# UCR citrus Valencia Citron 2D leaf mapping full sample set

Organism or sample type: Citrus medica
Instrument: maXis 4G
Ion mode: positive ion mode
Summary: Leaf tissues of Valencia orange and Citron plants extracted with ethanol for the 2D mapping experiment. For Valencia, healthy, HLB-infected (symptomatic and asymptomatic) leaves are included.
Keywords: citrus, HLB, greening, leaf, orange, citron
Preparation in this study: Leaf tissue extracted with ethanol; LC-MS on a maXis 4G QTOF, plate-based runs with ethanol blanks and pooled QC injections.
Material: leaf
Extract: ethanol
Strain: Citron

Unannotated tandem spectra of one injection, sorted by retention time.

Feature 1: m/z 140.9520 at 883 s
dominant (> 50 %)	140.952
minor (≤ 15 %)	134.994, 131.976, 131.948, 130.026, 129.954, 128.967, 128.952, 125.977, 119.019, 118.967, 117.042, 116.971, 113.975, 102.948, 99.938, 96.973, 90.946

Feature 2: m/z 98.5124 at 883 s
dominant (> 50 %)	96.009, 87.005
intermediate (15–50 %)	97.009
minor (≤ 15 %)	91.030, 89.940, 88.005, 86.005, 84.000, 78.000

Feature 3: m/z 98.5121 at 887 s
dominant (> 50 %)	96.009, 87.003
minor (≤ 15 %)	97.012, 96.073, 95.009, 90.950, 88.954, 86.982, 86.005, 77.998, 74.942

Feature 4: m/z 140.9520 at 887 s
dominant (> 50 %)	140.953
minor (≤ 15 %)	134.994, 131.949, 130.964, 128.944, 119.953, 118.941, 117.928, 116.989, 115.944, 113.963, 112.991, 105.953, 100.944, 98.977, 96.937, 90.949, 88.951

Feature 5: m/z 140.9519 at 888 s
dominant (> 50 %)	140.952
intermediate (15–50 %)	131.974
minor (≤ 15 %)	136.950, 133.975, 132.960, 131.952, 130.960, 126.971, 118.967, 118.942, 117.944, 113.961, 98.977, 97.969, 90.947, 89.940, 88.936, 84.938

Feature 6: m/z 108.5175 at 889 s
dominant (> 50 %)	96.009, 87.004
intermediate (15–50 %)	106.034, 97.030, 95.012, 86.006
minor (≤ 15 %)	95.031, 90.903, 88.027, 77.997

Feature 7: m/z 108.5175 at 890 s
dominant (> 50 %)	96.009, 87.005
intermediate (15–50 %)	106.033, 86.007, 77.998
minor (≤ 15 %)	105.016, 100.927, 99.014, 98.097, 98.005, 97.990, 97.028, 97.011, 95.009, 92.048, 88.064, 85.007, 84.945

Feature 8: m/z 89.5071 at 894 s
dominant (> 50 %)	87.004
minor (≤ 15 %)	88.003, 86.950, 86.007, 82.995, 78.025, 77.998

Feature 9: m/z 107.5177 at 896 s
dominant (> 50 %)	97.030, 86.007
intermediate (15–50 %)	105.015, 97.947, 95.011, 88.931

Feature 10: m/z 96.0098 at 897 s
dominant (> 50 %)	87.004
intermediate (15–50 %)	96.009, 77.999
minor (≤ 15 %)	90.948, 88.004, 86.006, 83.998, 82.995, 79.995, 77.045

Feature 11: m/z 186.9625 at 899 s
dominant (> 50 %)	128.952, 118.943
intermediate (15–50 %)	181.951, 179.957, 164.946, 163.939, 161.972, 159.970, 159.951, 153.956, 148.979, 148.963, 146.960, 145.932, 136.955, 135.946, 105.936, 88.930

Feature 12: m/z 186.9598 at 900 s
dominant (> 50 %)	181.954, 163.942
intermediate (15–50 %)	145.929, 128.944, 118.943, 107.954, 90.947
minor (≤ 15 %)	184.978, 182.958, 162.951, 143.962, 141.959, 136.955, 132.939, 113.963, 102.968, 84.960, 74.952

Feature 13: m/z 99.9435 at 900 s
dominant (> 50 %)	87.005
intermediate (15–50 %)	96.009
minor (≤ 15 %)	99.947, 90.949, 90.927, 88.003, 83.002, 79.000, 78.001

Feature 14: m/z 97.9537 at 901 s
dominant (> 50 %)	96.009, 87.004
intermediate (15–50 %)	90.946, 77.998
minor (≤ 15 %)	91.940, 88.023, 86.008
